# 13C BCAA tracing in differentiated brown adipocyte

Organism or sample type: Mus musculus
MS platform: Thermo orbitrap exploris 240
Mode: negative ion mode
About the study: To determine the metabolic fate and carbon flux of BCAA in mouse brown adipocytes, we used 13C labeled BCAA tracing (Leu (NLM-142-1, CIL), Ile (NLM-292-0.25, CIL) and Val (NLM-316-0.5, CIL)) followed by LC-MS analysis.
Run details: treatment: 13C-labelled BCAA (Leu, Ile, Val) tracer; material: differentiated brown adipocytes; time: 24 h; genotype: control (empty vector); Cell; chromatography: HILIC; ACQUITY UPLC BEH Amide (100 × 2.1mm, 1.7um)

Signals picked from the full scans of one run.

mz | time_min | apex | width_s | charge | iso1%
304.1152 | 7.50 | 4.0e5 | 3 | 1 | 17
403.5553 | 7.50 | 3.0e5 | 3 | 2 | 33
191.0198 | 7.50 | 2.3e5 | 9 | 1 | 13
314.9654 | 7.50 | 1.8e5 | 11 | - | -
399.0460 | 7.50 | 1.8e5 | 3 | - | -
808.1189 | 7.50 | 1.0e5 | 3 | - | -
320.0560 | 7.50 | 7.6e4 | 10 | - | -
78.9590 | 7.51 | 4.5e5 | 8 | - | -
188.9626 | 7.51 | 1.4e5 | 7 | - | -
274.9916 | 7.51 | 1.4e5 | 7 | - | -
203.0674 | 7.51 | 1.1e5 | 8 | - | -
243.0987 | 7.51 | 9.6e4 | 4 | - | -
192.9883 | 7.53 | 2.9e5 | 7 | - | -
272.8833 | 7.53 | 1.6e5 | 16 | - | -
195.9059 | 7.53 | 1.4e5 | 16 | 1 | 10
219.0623 | 7.53 | 1.4e5 | 2 | - | -
236.9531 | 7.53 | 1.3e5 | 15 | 1 | 9
266.9400 | 7.53 | 1.2e5 | 7 | - | -
296.9735 | 7.53 | 9.4e4 | 7 | - | -
194.9059 | 7.54 | 9.5e5 | 15 | - | -
482.1450 | 7.54 | 4.7e5 | 4 | 1 | 24
504.1269 | 7.54 | 1.3e5 | 4 | - | -
307.1149 | 7.54 | 1.1e5 | 4 | - | -
288.9498 | 7.54 | 8.9e4 | 14 | - | -
208.9346 | 7.54 | 7.6e4 | 15 | - | -
129.0191 | 7.55 | 3.8e5 | 3 | - | -
440.1322 | 7.55 | 3.4e5 | 4 | - | -
225.0994 | 7.55 | 2.3e5 | 3 | - | -
219.5626 | 7.55 | 1.2e5 | 3 | - | -
516.0540 | 7.55 | 7.8e4 | 6 | - | -
96.9601 | 7.57 | 4.2e5 | 3 | - | -
188.0200 | 7.57 | 2.1e5 | 3 | - | -
282.9484 | 7.58 | 9.5e4 | 3 | - | -
131.0261 | 7.60 | 4.0e5 | 5 | - | -
86.0328 | 7.60 | 3.6e5 | 4 | - | -
216.9090 | 7.60 | 2.8e5 | 3 | - | -
200.9452 | 7.60 | 2.4e5 | 4 | - | -
537.0970 | 7.60 | 1.9e5 | 3 | - | -
87.0362 | 7.60 | 8.5e4 | 4 | - | -
176.0192 | 7.61 | 9.9e5 | 4 | 1 | 22
563.1238 | 7.61 | 7.7e5 | 3 | 1 | 33
346.0553 | 7.61 | 7.3e5 | 8 | 1 | 12
98.9559 | 7.61 | 4.0e5 | 3 | - | -
112.0122 | 7.61 | 4.0e5 | 4 | - | -
661.0914 | 7.61 | 2.3e5 | 3 | - | -
238.8915 | 7.61 | 2.1e5 | 3 | - | -
178.9632 | 7.61 | 1.2e5 | 7 | - | -
635.0642 | 7.61 | 1.1e5 | 4 | - | -
281.0584 | 7.61 | 9.7e4 | 3 | - | -
260.8735 | 7.61 | 9.2e4 | 7 | - | -
113.0155 | 7.61 | 8.5e4 | 3 | - | -
88.9880 | 7.62 | 5.8e5 | 12 | - | -
336.8591 | 7.62 | 5.0e5 | 5 | - | -
88.0404 | 7.62 | 4.4e5 | 8 | - | -
444.0231 | 7.62 | 3.2e5 | 5 | - | -
434.8261 | 7.62 | 2.2e5 | 4 | - | -
218.9052 | 7.62 | 2.1e5 | 4 | - | -
429.0579 | 7.62 | 2.1e5 | 3 | - | -
232.8834 | 7.62 | 1.7e5 | 4 | - | -
330.8510 | 7.62 | 1.2e5 | 4 | - | -
173.0151 | 7.62 | 1.1e5 | 4 | - | -
541.9909 | 7.62 | 9.0e4 | 4 | - | -
314.8771 | 7.64 | 9.2e5 | 4 | - | -
145.0417 | 7.64 | 6.6e5 | 3 | - | -
254.8944 | 7.64 | 5.3e5 | 4 | - | -
119.0350 | 7.64 | 5.1e5 | 9 | - | -
292.8951 | 7.64 | 3.6e5 | 4 | - | -
412.8441 | 7.64 | 2.7e5 | 4 | - | -
98.9643 | 7.64 | 2.4e5 | 4 | - | -
236.8838 | 7.64 | 2.0e5 | 4 | - | -
198.9193 | 7.64 | 1.4e5 | 4 | - | -
203.0741 | 7.64 | 1.2e5 | 5 | - | -
203.0870 | 7.64 | 1.2e5 | 4 | - | -
330.8421 | 7.64 | 1.1e5 | 4 | - | -
316.8729 | 7.64 | 1.1e5 | 4 | - | -
79.9572 | 7.64 | 1.0e5 | 3 | - | -
178.9128 | 7.64 | 9.5e4 | 4 | - | -
112.9856 | 7.65 | 7.2e5 | 16 | - | -
302.5337 | 7.65 | 6.9e5 | 4 | 2 | 37
73.0295 | 7.65 | 2.8e5 | 29 | - | -
196.8854 | 7.65 | 2.7e5 | 4 | - | -
823.9920 | 7.65 | 2.5e5 | 4 | 1 | 24
152.0646 | 7.65 | 2.0e5 | 124 | - | -
416.0217 | 7.65 | 1.2e5 | 24 | - | -
175.9370 | 7.65 | 1.2e5 | 4 | - | -
176.9334 | 7.65 | 7.6e4 | 4 | - | -
189.0316 | 7.67 | 1.1e6 | 3 | - | -
252.9148 | 7.67 | 1.0e6 | 3 | - | -
628.0565 | 7.67 | 4.1e5 | 3 | 1 | 30
252.9426 | 7.67 | 3.3e5 | 3 | - | -
127.0312 | 7.67 | 3.1e5 | 4 | - | -
101.0518 | 7.67 | 3.1e5 | 4 | - | -
251.9586 | 7.67 | 3.1e5 | 3 | - | -
726.0241 | 7.67 | 3.1e5 | 3 | 1 | 34
270.9255 | 7.67 | 2.7e5 | 6 | - | -
143.0350 | 7.67 | 2.1e5 | 5 | - | -
200.9452 | 7.67 | 1.6e5 | 3 | - | -
253.9143 | 7.67 | 1.2e5 | 3 | - | -
193.0449 | 7.67 | 9.6e4 | 4 | - | -
330.8925 | 7.67 | 9.3e4 | 4 | - | -
402.0281 | 7.67 | 8.2e4 | 6 | - | -
254.9112 | 7.67 | 8.1e4 | 3 | - | -
191.0197 | 7.68 | 5.9e5 | 3 | - | -
352.0452 | 7.68 | 3.7e5 | 3 | - | -
782.0517 | 7.68 | 1.6e5 | 3 | 1 | 26
496.0739 | 7.68 | 1.4e5 | 5 | 1 | 20
270.9317 | 7.68 | 1.4e5 | 3 | - | -
343.0196 | 7.68 | 1.4e5 | 3 | - | -
305.0281 | 7.68 | 1.3e5 | 3 | - | -
153.9911 | 7.68 | 1.2e5 | 13 | - | -
261.0018 | 7.68 | 9.8e4 | 3 | - | -
224.9806 | 7.68 | 8.7e4 | 3 | - | -
306.8571 | 7.68 | 8.0e4 | 6 | - | -
760.0684 | 7.70 | 3.2e5 | 6 | 1 | 28
248.9838 | 7.70 | 1.4e5 | 4 | - | -
353.0292 | 7.70 | 1.1e5 | 3 | - | -
834.1159 | 7.70 | 8.1e4 | 2 | - | -
540.0536 | 7.71 | 9.7e5 | 4 | 1 | 19
88.9880 | 7.71 | 7.2e5 | 7 | 1 | 3
226.9963 | 7.71 | 6.7e5 | 3 | - | -
535.0373 | 7.71 | 6.5e5 | 3 | - | -
744.1054 | 7.71 | 6.0e5 | 4 | 1 | 30
73.5677 | 7.71 | 3.4e5 | 3 | - | -
377.0656 | 7.71 | 3.2e5 | 4 | 1 | 21
337.0350 | 7.71 | 2.4e5 | 4 | 1 | 21
684.0843 | 7.71 | 1.9e5 | 3 | 1 | 20
195.0510 | 7.71 | 1.2e5 | 10 | - | -
154.9751 | 7.71 | 1.1e5 | 7 | - | -
232.9252 | 7.71 | 9.1e4 | 7 | - | -
193.0263 | 7.71 | 9.1e4 | 4 | - | -
235.9916 | 7.72 | 2.4e5 | 7 | 1 | 8
305.0451 | 7.72 | 1.3e5 | 7 | 1 | 19
422.0873 | 7.72 | 1.0e5 | 3 | - | -
236.9880 | 7.74 | 9.1e5 | 7 | 1 | 7
101.0244 | 7.74 | 4.7e5 | 22 | 1 | 14
314.9655 | 7.74 | 3.6e5 | 6 | - | -
432.9844 | 7.74 | 1.5e5 | 3 | - | -
136.0243 | 7.74 | 1.2e5 | 8 | - | -
290.0996 | 7.74 | 1.1e5 | 4 | - | -
312.8557 | 7.74 | 8.6e4 | 7 | - | -
313.9692 | 7.74 | 7.8e4 | 7 | - | -
353.8816 | 7.74 | 7.5e4 | 4 | - | -
189.0517 | 7.75 | 1.0e6 | 3 | 1 | 7
415.0620 | 7.75 | 8.7e5 | 3 | 1 | 12
88.0404 | 7.75 | 3.6e5 | 58 | - | -
497.0653 | 7.75 | 3.0e5 | 3 | - | -
431.0264 | 7.75 | 1.4e5 | 3 | - | -
240.8708 | 7.75 | 1.1e5 | 7 | - | -
354.8805 | 7.75 | 1.0e5 | 4 | 1 | 39
196.0744 | 7.75 | 9.3e4 | 8 | - | -
453.0084 | 7.75 | 9.0e4 | 3 | - | -
238.8701 | 7.76 | 7.6e4 | 9 | - | -
172.9579 | 7.78 | 8.7e5 | 4 | - | -
235.9536 | 7.78 | 8.1e5 | 4 | - | -
116.9286 | 7.78 | 2.5e5 | 6 | - | -
313.9311 | 7.78 | 2.4e5 | 3 | - | -
278.0006 | 7.78 | 1.9e5 | 4 | - | -
154.0622 | 7.78 | 1.8e5 | 7 | - | -
223.0200 | 7.78 | 1.5e5 | 6 | - | -
236.9530 | 7.78 | 1.5e5 | 6 | - | -
232.9791 | 7.78 | 1.3e5 | 4 | - | -
208.9346 | 7.78 | 1.3e5 | 3 | - | -
154.9474 | 7.78 | 1.1e5 | 4 | - | -
196.9943 | 7.78 | 1.1e5 | 5 | - | -
146.9660 | 7.78 | 1.0e5 | 4 | - | -
246.9813 | 7.78 | 9.6e4 | 5 | - | -
299.0063 | 7.78 | 9.2e4 | 7 | - | -
173.9574 | 7.78 | 8.7e4 | 5 | - | -
613.1401 | 7.79 | 5.0e5 | 3 | 1 | 28
132.0303 | 7.79 | 3.3e5 | 10 | 1 | 7
323.0288 | 7.79 | 3.1e5 | 5 | 1 | 13
272.8833 | 7.79 | 2.1e5 | 6 | - | -
180.0639 | 7.79 | 9.5e4 | 7 | - | -
283.0287 | 7.79 | 8.3e4 | 8 | - | -
484.0275 | 7.79 | 7.9e4 | 4 | - | -
191.0197 | 7.80 | 1.1e6 | 3 | - | -
216.9575 | 7.80 | 1.4e5 | 3 | - | -
396.0163 | 7.80 | 9.6e4 | 7 | - | -
294.9350 | 7.80 | 9.2e4 | 7 | - | -
566.1233 | 7.82 | 5.5e5 | 7 | 1 | 31
319.0437 | 7.82 | 2.5e5 | 5 | 1 | 13
301.0331 | 7.82 | 2.2e5 | 4 | - | -
288.0059 | 7.82 | 2.1e5 | 4 | - | -
603.0749 | 7.82 | 2.1e5 | 4 | - | -
315.0124 | 7.82 | 1.6e5 | 4 | - | -
621.0853 | 7.82 | 1.5e5 | 5 | 1 | 31
300.0491 | 7.82 | 1.1e5 | 7 | - | -
232.0105 | 7.83 | 1.1e6 | 6 | 1 | 4
632.1003 | 7.83 | 1.1e6 | 3 | - | -
96.9696 | 7.83 | 1.0e6 | 3 | - | -
443.0461 | 7.83 | 6.8e5 | 3 | 1 | 10
192.0180 | 7.83 | 6.1e5 | 3 | - | -
776.0839 | 7.83 | 4.4e5 | 3 | - | -
654.0825 | 7.83 | 3.9e5 | 3 | - | -
452.0363 | 7.83 | 1.7e5 | 3 | - | -
465.0281 | 7.83 | 1.4e5 | 4 | - | -
676.0647 | 7.83 | 1.2e5 | 3 | - | -
120.9809 | 7.83 | 1.2e5 | 3 | - | -
174.9374 | 7.83 | 1.2e5 | 4 | - | -
307.9965 | 7.83 | 1.1e5 | 5 | - | -
